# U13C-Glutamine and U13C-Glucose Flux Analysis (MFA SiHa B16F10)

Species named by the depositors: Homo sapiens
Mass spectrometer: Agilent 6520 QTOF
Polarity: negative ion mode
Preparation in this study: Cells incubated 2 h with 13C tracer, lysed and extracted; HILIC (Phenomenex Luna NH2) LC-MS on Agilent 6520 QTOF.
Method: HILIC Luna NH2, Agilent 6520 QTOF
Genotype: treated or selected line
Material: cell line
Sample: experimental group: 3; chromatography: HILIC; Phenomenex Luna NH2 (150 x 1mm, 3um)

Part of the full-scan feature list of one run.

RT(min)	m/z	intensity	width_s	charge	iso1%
26.95	489.297	1.3e3	5	-	-
26.95	623.363	1.3e3	47	-	-
26.95	268.159	1.2e3	13	-	-
26.97	296.886	1.5e3	29	-	-
26.97	509.312	1.2e3	27	-	-
26.97	256.963	1.2e3	33	-	-
26.99	330.998	2.3e3	121	-	-
27.00	477.294	1.3e3	10	-	-
27.02	171.141	1.2e3	13	-	-
27.02	669.370	1.2e3	28	-	-
27.02	671.358	1.1e3	22	-	-
27.04	715.383	1.5e3	34	1	56
27.04	617.352	1.3e3	31	-	-
27.04	645.356	1.2e3	42	-	-
27.04	364.887	1.1e3	8	-	-
27.04	656.350	1.1e3	12	-	-
27.05	285.049	3.1e3	62	-	-
27.05	673.362	1.3e3	15	-	-
27.07	685.366	1.4e3	31	-	-
27.07	157.125	1.2e3	58	-	-
27.07	700.384	1.2e3	31	-	-
27.07	657.356	1.1e3	16	-	-
27.09	314.886	1.9e3	33	-	-
27.09	404.234	1.7e3	68	-	-
27.09	673.370	1.4e3	41	-	-
27.09	269.212	1.2e3	5	-	-
27.09	277.125	1.1e3	14	-	-
27.09	635.368	1.1e3	13	-	-
27.10	350.029	1.4e3	20	-	-
27.10	609.362	1.1e3	9	-	-
27.12	408.992	3.2e3	23	-	-
27.12	236.177	2.5e3	13	-	-
27.12	643.363	1.7e3	29	-	-
27.12	519.329	1.7e3	59	-	-
27.12	417.269	1.3e3	24	-	-
27.12	462.278	1.1e3	16	-	-
27.14	345.015	2.5e3	99	-	-
27.14	607.381	2.3e3	49	-	-
27.14	275.108	2.2e3	75	-	-
27.14	486.969	1.5e3	15	-	-
27.14	701.383	1.5e3	44	1	54
27.14	175.957	1.3e3	38	-	-
27.14	217.103	1.2e3	74	-	-
27.15	413.827	3.4e3	28	-	-
27.15	330.995	3.2e3	95	-	-
27.15	475.303	2.6e3	55	-	-
27.15	196.996	1.8e3	106	-	-
27.15	380.976	1.7e3	31	-	-
27.15	373.873	1.6e3	9	-	-
27.17	432.264	2.7e3	73	-	-
27.17	199.172	1.6e3	18	-	-
27.17	444.974	1.6e3	28	-	-
27.19	253.025	3.2e3	8	-	-
27.19	514.677	2.5e3	15	2	61
27.19	433.291	2.4e3	63	-	-
27.19	459.308	2.3e3	50	-	-
27.19	463.277	1.5e3	17	-	-
27.19	334.148	1.2e3	23	-	-
27.19	500.659	1.2e3	19	-	-
27.20	699.388	2.2e3	45	-	-
27.20	195.028	2.1e3	15	-	-
27.20	551.788	1.3e3	7	-	-
27.20	494.287	1.2e3	14	-	-
27.20	581.365	1.2e3	13	-	-
27.20	453.001	1.2e3	16	-	-
27.20	209.072	1.2e3	12	-	-
27.22	213.081	2.4e3	19	-	-
27.22	514.672	2.4e3	21	2	64
27.22	261.129	1.7e3	92	-	-
27.22	735.370	1.3e3	40	-	-
27.22	737.360	1.1e3	13	-	-
27.22	213.188	1.1e3	20	-	-
27.24	447.275	2.1e3	56	-	-
27.24	491.301	1.3e3	59	-	-
27.24	608.360	1.2e3	17	-	-
27.25	461.292	2.1e3	61	-	-
27.25	325.033	1.8e3	21	-	-
27.27	138.937	3.0e3	62	-	-
27.27	449.289	2.3e3	57	-	-
27.27	430.973	1.7e3	45	-	-
27.27	235.113	1.3e3	49	-	-
27.27	439.117	1.3e3	15	-	-
27.29	416.271	3.4e3	70	-	-
27.29	501.667	2.3e3	19	-	-
27.29	494.967	1.5e3	20	-	-
27.29	418.254	1.4e3	31	-	-
27.29	476.300	1.3e3	25	-	-
27.29	176.940	1.3e3	6	-	-
27.29	434.283	1.1e3	12	-	-
27.30	295.161	2.0e3	23	-	-
27.30	473.291	1.9e3	63	-	-
27.30	275.110	1.9e3	20	-	-
27.30	304.171	1.5e3	74	-	-
27.30	515.678	1.4e3	16	-	-
27.32	643.364	1.9e3	33	1	46
27.32	228.206	1.5e3	23	-	-
27.32	477.295	1.2e3	8	-	-
27.34	297.155	2.0e3	12	-	-
27.34	295.891	1.9e3	32	-	-
27.35	737.370	1.3e3	21	-	-
27.37	347.212	1.1e3	33	-	-
27.40	277.124	1.1e3	16	-	-
27.42	334.146	1.3e3	53	-	-
27.42	494.298	1.2e3	12	-	-
27.44	253.022	3.6e3	437	-	-
27.45	413.872	2.0e3	8	-	-
27.45	463.279	1.7e3	20	-	-
27.45	168.965	1.7e3	90	-	-
27.45	356.999	1.3e3	7	-	-
27.45	281.249	1.1e3	22	-	-
27.47	311.113	1.2e3	10	-	-
27.49	297.156	1.4e3	17	-	-
27.49	581.363	1.1e3	19	-	-
27.50	374.858	1.3e3	28	-	-
27.52	270.882	2.1e3	8	-	-
27.52	276.880	2.0e3	32	-	-
27.52	196.995	1.9e3	8	-	-
27.52	494.960	1.2e3	10	3	84
27.54	288.911	2.4e3	144	-	-
27.54	265.005	1.5e3	23	-	-
27.54	418.250	1.3e3	25	-	-
27.54	483.305	1.1e3	30	-	-
27.55	361.191	1.7e3	89	-	-
27.55	287.913	1.1e3	9	-	-
27.57	345.015	2.1e3	83	-	-
27.57	318.148	1.4e3	13	-	-
27.59	347.102	1.2e3	15	-	-
27.59	379.252	1.1e3	11	-	-
27.60	440.877	3.2e3	5	-	-
27.60	519.112	1.5e3	28	1	42
27.60	364.894	1.4e3	21	-	-
27.62	545.101	3.0e3	26	1	33
27.62	311.116	1.3e3	7	-	-
27.62	202.058	1.3e3	19	-	-
27.67	174.060	3.6e3	168	-	-
27.67	468.160	1.3e3	9	-	-
27.69	603.067	2.7e3	27	1	48
27.69	413.875	2.3e3	8	-	-
27.69	196.996	1.8e3	55	-	-
27.69	176.933	1.6e3	20	-	-
27.70	293.174	1.5e3	7	-	-
27.70	263.102	1.2e3	9	-	-
27.72	195.035	2.7e3	103	-	-
27.72	275.882	1.9e3	53	-	-
27.72	427.138	1.4e3	17	-	-
27.72	476.295	1.3e3	30	-	-
27.74	444.133	3.1e3	24	-	-
27.74	451.165	1.3e3	23	-	-
27.75	146.030	2.2e3	82	-	-
27.75	192.071	2.2e3	150	-	-
27.75	311.114	1.9e3	17	-	-
27.75	427.144	1.4e3	13	-	-
27.77	390.966	2.0e3	57	-	-
27.77	569.099	1.6e3	20	-	-
27.77	380.971	1.3e3	54	-	-
27.77	256.963	1.1e3	34	-	-
27.79	270.883	2.1e3	160	-	-
27.79	445.137	1.6e3	15	-	-
27.79	647.076	1.4e3	28	-	-
27.80	447.273	1.8e3	32	-	-
27.80	270.936	1.4e3	8	-	-
27.80	468.170	1.4e3	16	-	-
27.80	444.972	1.2e3	11	-	-
27.82	266.151	1.1e3	8	-	-
27.85	318.151	1.9e3	62	-	-
27.85	260.921	1.6e3	48	-	-
27.85	209.070	1.1e3	24	-	-
27.89	157.124	1.2e3	16	-	-
27.90	233.049	1.8e3	7	-	-
27.90	880.022	1.3e3	251	-	-
27.92	210.923	3.3e3	11	-	-
27.92	264.007	2.7e3	11	-	-
27.92	475.300	1.8e3	28	-	-
27.92	473.289	1.5e3	30	-	-
27.94	312.902	3.4e3	86	-	-
27.94	265.006	2.3e3	43	-	-
27.94	364.891	1.7e3	82	-	-
27.94	276.883	1.5e3	39	-	-
27.94	314.881	1.3e3	15	-	-
27.94	481.174	1.1e3	10	-	-
27.94	249.025	1.1e3	10	-	-
27.95	210.926	3.2e3	25	-	-
27.95	380.907	2.0e3	134	-	-
27.95	656.791	1.4e3	38	-	-
27.95	554.819	1.3e3	67	-	-
27.97	291.100	1.2e3	7	-	-
27.99	339.898	2.1e3	50	-	-
27.99	192.904	2.1e3	44	-	-
27.99	433.140	1.4e3	24	-	-
27.99	501.840	1.2e3	107	-	-
28.00	325.027	1.2e3	10	-	-
28.00	317.893	1.1e3	72	-	-
28.04	247.047	1.3e3	26	-	-
28.04	254.023	1.2e3	32	-	-
28.05	393.293	1.5e3	6	-	-
28.05	132.937	1.4e3	177	-	-
28.05	270.939	1.4e3	13	-	-
28.05	277.121	1.1e3	38	-	-
28.07	272.883	1.6e3	38	-	-
28.09	272.882	1.2e3	23	-	-
